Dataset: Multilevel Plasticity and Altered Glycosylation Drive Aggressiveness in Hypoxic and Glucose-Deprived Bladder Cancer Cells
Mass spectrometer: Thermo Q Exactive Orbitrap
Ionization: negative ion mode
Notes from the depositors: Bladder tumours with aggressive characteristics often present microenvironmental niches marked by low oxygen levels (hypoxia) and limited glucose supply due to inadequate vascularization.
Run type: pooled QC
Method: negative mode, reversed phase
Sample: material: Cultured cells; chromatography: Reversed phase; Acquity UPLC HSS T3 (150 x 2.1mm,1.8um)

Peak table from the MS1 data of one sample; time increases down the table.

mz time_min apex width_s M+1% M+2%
330.862 0.94 2.7e5 12 - -
154.906 0.94 2.7e5 10 - -
314.865 0.94 2.6e5 6 - -
147.029 0.94 2.5e5 9 - -
258.879 0.94 2.5e5 13 - -
466.763 0.94 2.3e5 5 - -
354.830 0.94 2.0e5 7 - -
308.813 0.94 1.9e5 17 - -
252.884 0.94 1.9e5 18 - -
434.824 0.94 1.9e5 5 - -
262.903 0.94 1.8e5 8 - -
414.830 0.94 1.8e5 5 - -
220.882 0.94 1.7e5 8 - -
607.079 0.94 1.6e5 15 - -
367.799 0.94 1.6e5 10 - -
444.802 0.94 1.5e5 5 - -
436.824 0.94 1.5e5 6 - -
307.795 0.94 1.3e5 19 - -
414.841 0.94 1.3e5 7 - -
286.874 0.94 1.2e5 9 - -
458.805 0.94 1.2e5 6 - -
270.830 0.96 5.4e5 10 - -
565.049 0.96 4.8e5 15 - -
316.863 0.96 4.7e5 9 - -
290.968 0.96 4.4e5 19 - -
294.853 0.96 4.3e5 8 - -
96.950 0.96 3.8e5 5 - -
290.834 0.96 3.7e5 14 - -
218.895 0.96 3.6e5 16 - -
196.932 0.96 3.6e5 10 - -
345.818 0.96 3.3e5 9 - -
176.916 0.96 3.1e5 6 - -
278.890 0.96 3.1e5 14 - -
352.824 0.96 2.9e5 8 - -
308.803 0.96 2.8e5 13 - -
316.854 0.96 2.5e5 6 - -
234.880 0.96 2.3e5 12 - -
143.901 0.96 2.2e5 8 - -
97.963 0.96 2.2e5 11 - -
125.000 0.96 2.1e5 9 - -
79.956 0.96 2.0e5 13 - -
197.736 0.96 1.7e5 11 - -
262.913 0.96 1.6e5 9 - -
293.856 0.96 1.6e5 6 - -
345.827 0.96 1.4e5 11 - -
367.789 0.96 1.4e5 12 - -
195.826 0.96 1.2e5 9 - -
579.028 0.96 1.2e5 33 - -
129.018 0.96 1.2e5 10 - -
162.894 0.96 1.1e5 10 - -
243.845 0.96 1.1e5 5 - -
345.807 0.96 1.1e5 9 - -
96.964 0.99 3.6e5 9 - -
374.816 0.99 1.9e5 16 - -
237.889 0.99 1.2e5 11 - -
210.940 0.99 8.1e4 18 - -
156.939 1.01 5.4e5 19 - -
184.934 1.01 4.5e5 22 - -
180.912 1.01 4.2e5 21 - -
96.950 1.01 3.4e5 14 - -
248.857 1.01 2.8e5 12 - -
197.780 1.01 2.3e5 15 - -
328.789 1.01 2.2e5 15 - -
178.920 1.01 2.2e5 8 - -
294.862 1.01 2.1e5 12 - -
118.941 1.01 2.0e5 6 - -
312.816 1.01 1.7e5 13 - -
146.982 1.03 2.9e5 8 - -
246.812 1.03 2.6e5 21 - -
164.934 1.03 2.1e5 22 - -
130.087 1.03 1.8e5 9 - -
174.947 1.03 1.5e5 13 - -
130.957 1.03 9.8e4 7 - -
188.949 1.03 7.8e4 5 - -
226.918 1.05 5.6e5 19 - -
195.887 1.05 3.1e5 29 - -
256.823 1.05 2.1e5 14 - -
253.861 1.05 1.5e5 12 - -
96.972 1.05 1.0e5 15 - -
305.799 1.07 2.8e5 20 - -
152.894 1.07 2.2e5 63 - -
258.820 1.07 1.9e5 14 - -
253.827 1.07 1.9e5 13 - -
160.849 1.07 1.5e5 23 - -
228.852 1.07 8.7e4 5 - -
171.888 1.07 6.9e4 9 - -
186.865 1.09 5.3e5 39 - -
119.946 1.09 5.2e5 15 - -
197.819 1.09 3.4e5 25 - -
203.859 1.09 2.4e5 14 - -
254.844 1.09 2.4e5 22 - -
238.872 1.09 2.1e5 16 - -
252.922 1.09 9.8e4 9 - -
221.903 1.09 8.9e4 13 - -
127.881 1.09 8.1e4 39 - -
210.834 1.09 7.8e4 8 - -
154.898 1.11 5.7e5 16 - -
221.843 1.11 4.9e5 14 - -
181.839 1.11 4.7e5 17 - -
186.929 1.11 3.3e5 17 - -
140.953 1.11 3.2e5 18 - -
156.895 1.11 2.9e5 19 - -
185.892 1.11 1.9e5 21 - -
121.943 1.11 1.7e5 15 - -
181.947 1.11 1.5e5 26 - -
161.856 1.11 1.5e5 21 - -
198.889 1.11 8.6e4 9 - -
140.917 1.11 7.4e4 10 - -
254.918 1.11 7.2e4 8 - -
156.948 1.11 6.7e4 18 - -
191.868 1.14 2.8e5 14 - -
264.873 1.14 2.6e5 17 - -
247.849 1.14 2.4e5 28 - -
299.842 1.14 1.5e5 12 - -
171.871 1.14 1.3e5 27 - -
222.850 1.14 1.1e5 51 - -
155.867 1.14 1.1e5 19 - -
315.835 1.14 9.7e4 25 - -
165.843 1.16 4.3e5 17 - -
211.831 1.16 3.9e5 17 - -
104.953 1.16 3.2e5 14 - -
143.883 1.16 3.2e5 14 - -
231.854 1.16 3.1e5 17 - -
219.863 1.16 2.8e5 14 - -
231.864 1.16 2.6e5 17 - -
174.865 1.16 2.1e5 65 - -
145.880 1.16 1.9e5 10 - -
185.878 1.16 1.6e5 12 - -
129.867 1.16 1.4e5 14 - -
281.876 1.16 1.4e5 10 - -
233.851 1.16 1.0e5 12 - -
142.951 1.16 9.0e4 39 - -
248.910 1.16 8.6e4 10 - -
122.032 1.16 7.5e4 10 - -
198.936 1.16 6.8e4 8 - -
296.831 1.16 6.3e4 7 - -
332.861 1.16 6.1e4 9 - -
232.945 1.16 5.9e4 8 - -
241.883 1.18 4.5e5 12 - -
267.849 1.18 3.8e5 27 - -
208.837 1.18 2.2e5 12 - -
220.854 1.18 1.8e5 25 - -
170.946 1.18 1.8e5 161 - -
169.874 1.18 1.6e5 17 - -
264.882 1.18 1.4e5 14 - -
254.854 1.18 1.2e5 12 - -
316.733 1.18 1.0e5 8 - -
212.929 1.18 9.7e4 39 - -
309.881 1.18 9.5e4 8 - -
175.849 1.18 9.1e4 12 - -
326.904 1.18 8.7e4 7 - -
207.827 1.18 8.5e4 10 - -
322.832 1.18 7.0e4 9 - -
247.924 1.18 6.7e4 8 - -
158.892 1.18 6.4e4 6 - -
137.909 1.18 6.1e4 5 - -
273.828 1.18 5.6e4 6 - -
224.827 1.20 4.2e5 25 - -
241.893 1.20 4.1e5 12 - -
248.901 1.20 2.2e5 18 - -
206.840 1.20 2.2e5 13 - -
314.737 1.20 1.8e5 9 - -
232.915 1.20 1.5e5 14 - -
312.740 1.20 1.4e5 10 - -
313.813 1.20 1.3e5 52 - -
152.904 1.20 1.2e5 12 - -
308.771 1.20 1.1e5 9 - -
309.871 1.20 9.6e4 8 - -
142.875 1.20 9.4e4 48 - -
123.877 1.20 8.6e4 12 - -
303.785 1.20 8.2e4 9 - -
233.860 1.20 7.8e4 9 - -
343.847 1.20 7.4e4 7 - -
315.826 1.20 7.3e4 8 - -
257.920 1.20 6.2e4 7 - -
496.946 1.20 5.9e4 5 - -
229.875 1.22 5.3e5 10 - -
222.830 1.22 4.8e5 10 - -
225.898 1.22 4.2e5 38 - -
184.944 1.22 3.1e5 60 - -
169.907 1.22 2.2e5 44 - -
213.897 1.22 2.0e5 15 - -
213.875 1.22 1.6e5 90 - -
226.824 1.22 1.4e5 12 - -
306.774 1.22 1.4e5 8 - -
227.895 1.22 1.3e5 30 - -
168.875 1.22 1.2e5 63 - -
299.826 1.22 9.6e4 5 - -
120.898 1.22 9.3e4 52 - -
288.807 1.22 9.0e4 9 - -
125.883 1.22 8.8e4 23 - -
375.845 1.22 8.8e4 5 - -
128.959 1.22 8.6e4 12 - -
171.904 1.22 7.2e4 7 - -
165.040 1.22 7.1e4 13 - -
263.890 1.22 6.9e4 8 - -
75.008 1.24 9.2e4 77 - -
277.878 1.24 7.7e4 47 - -
426.025 1.26 5.1e5 4 - -
540.055 1.26 5.0e5 4 - -
